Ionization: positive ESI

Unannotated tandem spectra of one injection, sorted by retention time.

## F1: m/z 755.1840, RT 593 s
Major (over 15%): 751.1812	751.5066	751.8516	755.1842 | Minor (up to 15%): 99.0814	233.1732	259.8498	262.8385	315.8810	349.2444	393.2843	525.3615	526.8510	547.3635	582.3812	613.8964	686.7933	701.4696	701.8073	702.3058	702.4796	711.4670	735.5060	735.8307	735.9807	736.1712	736.5134	749.9913	750.8244	752.5264	752.8744	753.1982	753.4779

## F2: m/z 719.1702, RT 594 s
Major (over 15%): 99.0808	117.0898	195.8001	267.1765	371.2488	380.2505	438.2799	445.2742	447.2920	448.2924	467.3161	577.3848	621.4214	713.8299	715.8179	716.1460	716.1932	716.4930	716.8247	717.1528

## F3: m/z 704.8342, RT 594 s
Major (over 15%): 701.4760	701.8104	702.1455	702.4819 | Minor (up to 15%): 101.0983	108.0841	117.0913	175.1336	186.1243	204.1524	233.1805	285.8568	408.2776	445.2785	448.3000	487.3242	563.3703	607.3982	620.4064	621.3935	621.4259	675.4265	679.4595	686.8112	687.1299	687.4623	688.1299	701.5640	702.8132	703.2126	704.8433

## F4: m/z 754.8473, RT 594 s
Major (over 15%): 117.0906	750.8425	751.1801	751.5137	753.1923	754.8453 | Minor (up to 15%): 99.0791	115.0728	175.1361	233.1706	291.8545	429.2873	696.1399	696.4667	701.4888	701.8135	702.1497	706.1432	709.4672	735.5052	735.8385	736.1677	736.5084	750.1686	750.4670	750.5187	751.2343	751.8479	751.9135	752.5347

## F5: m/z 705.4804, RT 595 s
Major (over 15%): 701.4756	701.8113	702.1477	702.4780	702.8093	705.4762 | Minor (up to 15%): 81.0308	117.0915	166.1254	175.1331	195.1478	215.1588	233.1782	244.1685	362.2480	389.2679	447.2904	467.3152	496.3276	505.3371	563.3813	621.4306	679.4562	686.8047	687.1470	701.9852	703.4761	703.5645

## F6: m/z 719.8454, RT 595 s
Major (over 15%): 101.0908	108.0911	117.0919	157.1223	186.1230	215.1663	281.8499	389.2509	447.2994	505.3291	525.3467	665.4409	679.4603	716.1439	716.1962	716.4844	716.8138	717.1572	718.0066

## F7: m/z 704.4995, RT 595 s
Major (over 15%): 117.0925	215.1470	686.7964	701.4750	701.8124	702.1498	702.4771	702.8210	704.4927 | Minor (up to 15%): 87.0449	99.0793	174.0755	175.1349	233.1770	255.1513	305.8719	485.3069	495.3279	554.3737	621.4155	622.4247	663.4406	680.4681	687.1384	700.7188	701.9125

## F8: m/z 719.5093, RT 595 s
Major (over 15%): 81.0292	108.0852	117.0895	215.1435	233.1738	305.8732	313.1989	325.2169	371.2390	375.2394	402.7611	445.2704	447.2951	467.3169	661.4571	679.4609	706.1520	713.8492	715.8756	716.1540	716.4877	716.8115	717.5092	719.5005

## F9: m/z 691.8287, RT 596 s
Major (over 15%): 81.0319	108.0850	117.0892	166.1299	195.1520	273.1925	563.3679	621.4173	687.8041	688.1371	688.4795	688.9966	689.4599 | Minor (up to 15%): 157.1228	175.1325	197.1138	200.1204	215.1467	224.1725	234.1789	291.2151	302.2017	313.1685	320.8791	355.1406	427.7960	505.3286	575.8756	669.1241	687.9014	688.8102	689.2026

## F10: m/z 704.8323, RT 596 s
Major (over 15%): 701.4767	701.8113	702.1467	702.4751 | Minor (up to 15%): 79.0640	87.0427	99.0786	108.0848	117.0918	157.1207	175.1312	186.1240	195.1454	195.8040	233.1749	247.8286	447.2921	505.3347	561.3558	621.4133	687.1288	702.8108

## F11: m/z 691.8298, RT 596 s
Major (over 15%): 108.0851	117.0894	166.1263	175.1278	195.1443	687.8041	688.1415	688.4708	688.7974	689.7009 | Minor (up to 15%): 81.0313	99.0754	185.1233	186.1218	195.8109	235.1579	247.8317	264.1779	291.2241	331.2261	409.7604	423.2617	429.2901	447.2909	505.3432	563.3717	621.4186	622.4204	649.8387	652.9330	683.9354	688.9471	689.0021	689.2016	689.4893	689.5277

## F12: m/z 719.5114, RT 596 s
Major (over 15%): 81.0313	108.0856	215.1445	233.1661	235.1637	301.1986	409.2598	447.3030	505.3335	525.3450	547.3524	549.3484	563.3823	679.4595	715.4994	715.8149	716.1481	716.4865	716.8204	717.4938	717.5425	719.5033 | Minor (up to 15%): 99.0822	244.1697	305.8709	431.2704	438.2952	460.8138

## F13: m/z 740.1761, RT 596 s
Major (over 15%): 686.7985	687.1405	721.1583	736.1669	736.5046	736.8389	737.1727	740.1655 | Minor (up to 15%): 117.0891	186.1221	371.2284	534.3776	554.8730	564.3776	648.4395	687.4666	687.8013	688.1578	720.8184	721.4943	729.4875	735.2062	735.4978	735.8367	735.8844	736.4217	736.7479	736.9557	737.5081	737.9765	738.5116

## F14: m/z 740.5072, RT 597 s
Major (over 15%): 686.8003	687.1357	687.4666	721.1512	721.4976	736.5001	736.8341	737.1688	737.4978	740.5038 | Minor (up to 15%): 81.0309	99.0794	101.0965	157.1210	166.1273	175.1328	206.1390	233.1723	331.2162	350.2450	387.2307	447.2968	621.4163	679.4623	687.8059	688.1360	696.9535	720.8333	721.8278	736.1691	737.8418	738.5048

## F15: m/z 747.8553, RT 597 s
Major (over 15%): 117.0892	175.1340	186.1191	245.2480	379.2390	431.2750	433.2802	453.7824	460.3018	467.3033	475.8058	496.3240	505.3310	569.3741	576.3832	633.4133	656.4180	705.8098	721.1628	722.1639	736.4624	737.5056	738.5162	744.4938	744.8252	745.1642	745.5061	745.8301	746.1702

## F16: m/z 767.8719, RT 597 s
Major (over 15%): 99.0792	117.0865	215.1434	329.2034	721.1436	722.7313	750.1670	764.1816	764.5136	764.8530	765.1826	765.5207	765.8477	766.0020	766.1885 | Minor (up to 15%): 234.1756	301.2045	389.2591	495.8271	525.3215	541.3427	562.3744	597.9581	603.7198	701.4788	741.1281	766.2558

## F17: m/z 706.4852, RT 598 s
Major (over 15%): 706.4832 | Minor (up to 15%): 99.0787	108.0836	117.0909	137.1051	166.1260	175.1331	244.1684	267.1785	273.1834	293.2044	305.8695	363.9165	387.2372	389.2507	445.2781	545.3632	554.3794	621.4175	686.8079	699.1549	703.4803	704.1595	704.4974	704.8312

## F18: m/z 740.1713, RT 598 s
Major (over 15%): 686.8022	687.1355	687.4767	720.8206	721.1580	721.4991	735.8370	736.1702	736.5031	736.8333	737.1707	737.4999	738.5078	740.1711 | Minor (up to 15%): 81.0300	117.0923	137.1082	313.1952	546.3682	622.4283	659.4595	689.0618	706.1421	706.8221	728.5094	736.6434	738.1622

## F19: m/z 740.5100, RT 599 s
Major (over 15%): 687.4705	721.1600	736.4937	740.5043 | Minor (up to 15%): 108.0821	115.0765	117.0904	137.1072	166.1278	317.8635	408.2537	447.2946	524.9682	545.3579	599.3983	619.4009	686.7955	687.1352	687.7995	706.1552	706.4724	720.8236	721.4913	721.8274	735.8435	736.1547	736.8323	736.9952	737.1707	737.5089	738.5242	738.8553

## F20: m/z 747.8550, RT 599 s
Major (over 15%): 99.0817	101.0964	115.0747	117.0901	157.1231	363.9187	389.2524	447.2928	460.3164	482.8106	491.3287	496.3399	497.3380	506.3456	511.8433	569.3796	620.4148	621.4149	679.4509	720.8242	721.1594	721.4847	721.8239	736.4874	737.5051	744.2004	744.8283	744.9835	745.1740	745.5058	745.8414	746.1652

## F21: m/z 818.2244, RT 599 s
Major (over 15%): 798.8711	813.8941	814.2155	814.5505	814.8893	815.5521	815.5855	816.5558	818.2193 | Minor (up to 15%): 89.0607	108.0876	208.1387	329.1814	383.2498	393.7735	421.0829	444.8116	460.2917	497.9969	541.3411	561.3737	583.8679	663.6725	697.5755	706.4805	721.8291	727.2278	735.8239	758.5196	759.1930	789.1748	799.2028	813.1719	813.5189	813.5793	815.0839

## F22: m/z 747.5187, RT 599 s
Major (over 15%): 99.0756	101.0970	117.0898	175.1310	186.1231	233.1738	262.8430	267.1768	305.8654	315.8758	320.8857	325.2202	331.2393	335.2204	409.7733	431.7926	445.2712	460.7929	467.3049	496.8378	505.3332	511.3424	518.3353	665.4402	680.4666	721.4932	721.8288	738.5236	744.1742	744.4991	744.8262	745.0285	745.1678	745.4943	745.8408

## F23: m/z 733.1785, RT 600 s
Major (over 15%): 99.0809	117.0900	215.1639	267.1777	331.2290	447.2909	466.3085	467.8243	495.8280	496.3449	503.3256	505.3376	506.3341	524.3400	547.3820	603.4086	603.9177	612.9191	706.4731	706.8198	707.1464	714.8190	723.4846	729.4854	730.1507	730.4914	730.8265	731.1620	731.4934 | Minor (up to 15%): 320.8727	389.2293	523.3351

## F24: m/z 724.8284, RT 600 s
Major (over 15%): 720.8276	721.1582	721.4941	721.8278	722.1603 | Minor (up to 15%): 685.4372	686.4331	706.4852	722.4938	724.8309

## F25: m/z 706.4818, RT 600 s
Major (over 15%): 706.4839 | Minor (up to 15%): 99.0788	117.0911	175.1331	186.1249	233.1715	235.1595	247.8280	248.1672	267.1763	273.1933	302.2071	325.2206	363.9091	389.2494	409.2668	447.2919	496.3222	505.3417	563.3816	621.4177	679.4632	687.1417	703.4862	703.9929	704.5001	704.7764	704.8330

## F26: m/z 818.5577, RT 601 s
Major (over 15%): 706.5023	814.2170	814.5515	815.2316	816.5572	816.9009	818.5551 | Minor (up to 15%): 177.1186	233.1702	253.1629	292.8763	320.9386	431.2913	511.3230	619.4144	673.3461	706.8144	708.4644	763.2015	765.7610	769.5292	784.2087	788.7479	794.2231	799.2045	807.5616	814.8857	815.1378	816.0596	816.2383

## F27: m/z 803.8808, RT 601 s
Major (over 15%): 754.8384	755.1846	799.2334	799.5494	799.8779	800.2153	800.5233	800.5781	803.8774 | Minor (up to 15%): 159.1086	175.1389	482.8022	569.3995	591.8937	693.4625	700.9569	706.5052	749.4958	750.1671	750.5064	750.8428	754.1685	773.0341	783.8307	784.1912	784.5146	784.5495	795.5289	797.6380	799.9907	800.0663	801.5940	801.9019

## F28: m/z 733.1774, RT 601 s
Major (over 15%): 81.0700	108.0866	115.0710	117.0890	175.1318	186.1241	248.1691	255.1531	267.1749	273.1857	379.2329	387.2354	409.2689	438.2924	447.2973	460.7948	489.3223	496.3381	503.3224	505.3328	518.3503	524.3367	525.8481	554.8889	575.3726	647.4283	679.4548	706.1523	706.4835	706.6685	729.5040	730.1580	730.4850	730.8217	731.1633	731.4991

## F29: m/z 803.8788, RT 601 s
Major (over 15%): 799.5544	799.8766	800.2104	803.8757 | Minor (up to 15%): 99.0807	139.0709	141.0822	157.1237	249.0255	267.8427	277.1843	458.2912	466.3367	482.0770	662.4611	706.4700	706.8259	721.1561	740.5160	751.4957	752.6657	758.5122	769.7654	779.5054	782.8479	784.1902	784.5475	799.5070	800.0656	800.5377	801.8582	802.2171

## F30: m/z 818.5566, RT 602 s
Major (over 15%): 818.5548 | Minor (up to 15%): 81.0299	421.1967	524.3406	621.3990	634.3630	656.4369	686.4354	706.1434	706.4880	720.8555	740.5084	760.5016	764.1845	764.8582	769.5220	797.5483	814.2235	814.5671	814.8853	815.0640	815.5322	816.3882	816.5697	816.7890	816.8989

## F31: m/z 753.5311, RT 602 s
Major (over 15%): 175.1342	233.1777	619.4069	685.4370	706.1484	749.5092	749.8257	750.1743	750.5048	750.8503	751.1813	751.5137	753.5298 | Minor (up to 15%): 99.0752	117.0926	137.1057	230.1550	244.1567	438.2791	505.3407	621.4199	711.9746	733.4486	750.2634

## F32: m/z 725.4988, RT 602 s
Major (over 15%): 685.4367	686.4371	721.4905	721.8265	722.1645	725.4946 | Minor (up to 15%): 383.1399	495.2661	551.3322	552.3358	607.3974	663.4504	664.4617	687.4432	706.1484	706.4860	706.8174	721.1549	722.2183	722.4996

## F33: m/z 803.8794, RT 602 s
Major (over 15%): 755.1827	799.8746	800.2045	803.8821 | Minor (up to 15%): 169.0835	365.7648	438.7781	438.8070	481.3008	505.0067	681.1453	706.1304	706.4813	721.8168	754.8548	755.5152	767.1520	784.1942	784.5302	784.8740	796.5485	799.2097	799.5499	800.0510	800.0759	800.5807	800.8125	801.2136	801.4942	801.8785	802.2381

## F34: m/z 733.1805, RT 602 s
Major (over 15%): 115.0753	117.0904	157.1043	175.1333	247.8361	301.1926	379.7369	460.3007	489.3166	496.3288	505.3322	563.3635	607.4040	688.9619	706.4888	706.8237	707.1240	730.1569	730.4960	730.8250	731.1708	731.4946 | Minor (up to 15%): 243.8410	247.1612	389.2596	437.7728	466.2973	467.3133	515.3532	517.3332	554.3712	688.4622

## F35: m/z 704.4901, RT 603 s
Major (over 15%): 137.1029	157.1201	186.1252	233.1726	305.8670	306.2031	325.2139	364.2516	389.2491	409.2692	438.2942	447.2960	496.3249	503.3224	505.3357	621.4065	622.4258	679.4603	701.2192	701.4700	701.8118	702.1399

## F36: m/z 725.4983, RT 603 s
Major (over 15%): 685.4356	686.4395	721.4918	721.8278 | Minor (up to 15%): 495.2624	551.3284	552.3235	607.3895	663.4493	664.4518	687.4399	706.1477	706.4813	706.8242	722.1644	722.4986	725.4894

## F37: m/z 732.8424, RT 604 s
Major (over 15%): 81.0318	247.8280	312.1866	325.2201	331.1961	380.2411	387.2319	430.7696	438.2909	447.2939	488.3176	489.3245	489.8258	505.3313	547.3671	547.8646	550.3562	621.4164	679.4565	689.2098	689.4555	706.4832	706.8123	707.1494	707.8257	729.4346	729.5007	730.1559	730.4888	730.8263	731.1536

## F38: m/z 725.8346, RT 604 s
Major (over 15%): 685.4354	686.4387	725.8303 | Minor (up to 15%): 495.2584	496.2677	551.3300	607.3904	663.4479	664.4484	687.4423	706.1532	706.4822	706.8120	721.8301	722.1655	722.4847

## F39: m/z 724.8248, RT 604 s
Major (over 15%): 685.4346	686.4423	720.8225	721.1567	721.4922	721.8266	722.1638	724.8221 | Minor (up to 15%): 383.1414	495.2650	551.3293	607.3888	663.4600	664.4609	687.4390	706.1475	706.4804	706.8209	722.4866

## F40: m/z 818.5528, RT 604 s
Major (over 15%): 816.9061	818.5570 | Minor (up to 15%): 117.0900	147.1007	244.1455	264.1669	374.2545	395.0341	485.6693	505.3328	575.8886	584.8930	685.4285	706.1404	706.4747	732.1165	740.8314	740.9873	764.1747	764.8455	768.3248	782.5482	784.2562	799.3691	814.2245	814.5492	814.7383	815.5634	816.1862	816.2256	816.5741
